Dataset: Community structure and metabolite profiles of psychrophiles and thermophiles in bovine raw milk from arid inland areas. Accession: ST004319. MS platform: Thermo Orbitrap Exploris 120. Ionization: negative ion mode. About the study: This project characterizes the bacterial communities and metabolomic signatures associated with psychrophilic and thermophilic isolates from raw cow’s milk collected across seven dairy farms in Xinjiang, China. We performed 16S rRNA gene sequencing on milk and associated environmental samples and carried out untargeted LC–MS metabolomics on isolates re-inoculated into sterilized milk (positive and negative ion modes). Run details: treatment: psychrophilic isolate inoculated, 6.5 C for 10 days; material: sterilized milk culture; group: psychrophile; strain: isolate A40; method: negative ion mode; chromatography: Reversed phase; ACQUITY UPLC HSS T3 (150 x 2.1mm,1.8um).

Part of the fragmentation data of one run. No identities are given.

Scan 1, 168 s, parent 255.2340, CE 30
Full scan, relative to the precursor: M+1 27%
130.5241  28, 255.2349  100

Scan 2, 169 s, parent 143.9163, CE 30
99.9263  100, 143.9164  29

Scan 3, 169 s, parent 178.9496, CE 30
72.1838  68, 78.1169  60, 95.9968  65, 137.7219  67, 150.9555  100, 173.4931  71, 174.8022  66

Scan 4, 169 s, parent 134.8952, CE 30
112.9228  7, 134.8954  100

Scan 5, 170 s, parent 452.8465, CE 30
62.0965  71, 71.5650  76, 74.5785  73, 104.2607  64, 120.4738  82, 121.8625  66, 174.9572  100, 199.5656  64, 349.9372  73

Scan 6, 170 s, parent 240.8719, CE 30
202.1840  3, 240.8716  100

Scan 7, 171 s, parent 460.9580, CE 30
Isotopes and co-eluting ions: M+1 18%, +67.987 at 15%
83.1683  84, 84.8519  100, 108.0340  94, 168.9234  81, 192.6001  97, 371.1596  97

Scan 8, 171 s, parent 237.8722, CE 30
53.0574  31, 59.2865  29, 94.1981  29, 129.7670  31, 207.2143  34, 237.8736  100

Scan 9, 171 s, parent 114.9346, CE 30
50.0756  12, 70.9177  12, 72.8852  11, 105.1175  15, 114.9345  100

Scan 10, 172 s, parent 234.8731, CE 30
83.4953  28, 161.8278  30, 234.8742  100

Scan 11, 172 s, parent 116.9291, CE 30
73.0299  2, 99.9262  2, 116.9291  100

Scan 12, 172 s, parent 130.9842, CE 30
69.7568  58, 80.2388  61, 81.1969  74, 82.4231  60, 83.3990  61, 102.9892  100, 125.2251  60

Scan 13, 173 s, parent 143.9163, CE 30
99.9263  100, 143.9162  32

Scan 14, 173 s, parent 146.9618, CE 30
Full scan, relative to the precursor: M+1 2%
44.9984  45, 59.0144  5, 90.9721  3, 102.9339  15, 118.9669  100, 130.9400  18, 131.1075  3, 146.9619  16

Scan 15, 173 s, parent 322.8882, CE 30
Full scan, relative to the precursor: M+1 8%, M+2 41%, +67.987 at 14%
71.1956  72, 86.8216  93, 174.9574  100

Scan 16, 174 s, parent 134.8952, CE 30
60.0210  6, 107.8729  8, 134.8952  100

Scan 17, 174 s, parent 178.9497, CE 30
52.1086  72, 108.6382  76, 121.3126  79, 150.0878  86, 150.9549  100

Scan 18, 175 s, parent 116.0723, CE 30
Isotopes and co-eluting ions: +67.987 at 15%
99.9260  49, 116.0724  100

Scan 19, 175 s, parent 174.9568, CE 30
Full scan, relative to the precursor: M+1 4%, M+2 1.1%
44.9984  20, 118.9669  9, 146.9619  100, 174.9567  8

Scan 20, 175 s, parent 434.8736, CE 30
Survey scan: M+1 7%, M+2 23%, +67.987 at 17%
92.1202  14, 123.1516  13, 174.9565  100, 262.0705  13, 344.7831  14, 379.1922  16

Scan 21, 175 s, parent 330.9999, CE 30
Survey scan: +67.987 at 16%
62.6427  94, 72.0184  91, 72.9419  100, 106.4494  97

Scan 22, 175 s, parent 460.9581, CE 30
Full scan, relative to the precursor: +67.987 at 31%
146.1176  74, 225.9228  93, 331.0025  100, 354.7258  91

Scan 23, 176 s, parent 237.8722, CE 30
57.8933  36, 149.1862  36, 237.8727  100

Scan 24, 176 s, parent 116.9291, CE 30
73.0299  2, 99.9261  2, 116.9291  100

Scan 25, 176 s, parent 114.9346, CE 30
40.0298  10, 41.9706  8, 43.0257  9, 45.9632  10, 51.9525  9, 54.0745  10, 55.0727  9, 55.9392  10, 57.8920  10, 57.8962  10, 58.0278  10, 61.0438  8, 63.0298  11, 65.0958  9, 65.9133  9, 68.0754  10, 68.0797  10, 75.0680  8, 78.9843  9, 82.8750  8, 84.0715  9, 95.0563  9, 114.9345  100

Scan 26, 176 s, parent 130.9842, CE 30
63.9326  68, 68.9992  61, 71.8855  62, 85.0302  72, 89.8891  73, 102.9901  100

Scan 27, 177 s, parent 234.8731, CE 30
191.4611  26, 196.1254  26, 234.8739  100

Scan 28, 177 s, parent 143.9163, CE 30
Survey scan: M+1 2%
99.9263  100, 143.9162  29

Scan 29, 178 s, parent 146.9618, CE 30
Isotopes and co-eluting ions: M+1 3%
44.9984  47, 54.9038  4, 59.0143  5, 99.0094  3, 101.9247  3, 102.9342  9, 118.9669  100, 129.0206  5, 130.9405  24, 146.9620  14

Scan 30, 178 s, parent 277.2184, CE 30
58.9009  41, 164.8322  43, 172.9825  48, 206.8061  44, 243.7357  48, 268.9966  46, 277.2168  100

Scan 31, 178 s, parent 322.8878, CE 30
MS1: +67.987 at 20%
83.6905  86, 139.3990  82, 139.4137  100, 146.9629  86, 177.5055  88

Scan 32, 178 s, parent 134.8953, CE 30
50.7951  9, 74.1625  8, 134.8953  100

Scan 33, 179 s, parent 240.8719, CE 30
60.4209  3, 240.8720  100

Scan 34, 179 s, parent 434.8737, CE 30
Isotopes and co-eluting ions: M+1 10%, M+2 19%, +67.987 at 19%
55.3216  16, 79.6648  16, 174.9571  100, 241.7272  15, 304.9157  18

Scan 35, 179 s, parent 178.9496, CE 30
73.5955  60, 79.5198  67, 80.6043  64, 94.8450  72, 114.8428  57, 150.9549  100

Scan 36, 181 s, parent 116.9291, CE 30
73.0298  2, 99.9263  2, 116.9291  100

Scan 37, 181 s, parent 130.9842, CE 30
42.2075  49, 43.7579  48, 47.4846  43, 52.5769  41, 82.2910  43, 83.3790  44, 102.9895  100, 121.2157  45

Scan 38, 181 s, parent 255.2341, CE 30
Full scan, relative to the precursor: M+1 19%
127.6195  26, 222.1128  31, 255.2354  100

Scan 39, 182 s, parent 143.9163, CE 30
99.9263  100, 143.9163  27

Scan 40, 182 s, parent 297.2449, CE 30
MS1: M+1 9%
53.3452  37, 98.8922  30, 286.2982  33, 297.2469  100

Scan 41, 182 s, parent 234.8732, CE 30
102.6112  49, 104.2389  37, 234.8736  100

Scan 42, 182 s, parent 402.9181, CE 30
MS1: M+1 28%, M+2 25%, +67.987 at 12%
63.4121  61, 63.8944  54, 82.7694  65, 84.3247  52, 95.6129  55, 113.3386  60, 120.4947  57, 159.6322  69, 174.9563  100, 217.9642  58

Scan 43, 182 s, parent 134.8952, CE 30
71.9105  8, 134.8953  100

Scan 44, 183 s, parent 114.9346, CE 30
42.3904  11, 71.5663  10, 87.4015  12, 114.9346  100

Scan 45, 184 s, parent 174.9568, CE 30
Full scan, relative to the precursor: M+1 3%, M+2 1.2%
44.9984  22, 118.9668  8, 146.9618  100, 174.9567  8

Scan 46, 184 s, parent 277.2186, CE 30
61.2965  45, 97.2471  45, 113.7431  53, 123.3288  48, 168.5969  48, 174.9571  85, 260.8730  44, 277.2195  100

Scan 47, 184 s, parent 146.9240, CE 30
44.9984  47, 50.8964  15, 102.9344  25, 118.9669  100

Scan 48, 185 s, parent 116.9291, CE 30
73.0298  2, 99.9263  2, 116.9292  100

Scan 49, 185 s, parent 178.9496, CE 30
44.1268  84, 65.4879  67, 119.8859  64, 150.9538  100

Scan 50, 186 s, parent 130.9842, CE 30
51.8211  44, 87.6196  43, 102.9895  100

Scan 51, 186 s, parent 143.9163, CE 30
99.9263  100, 143.9163  29
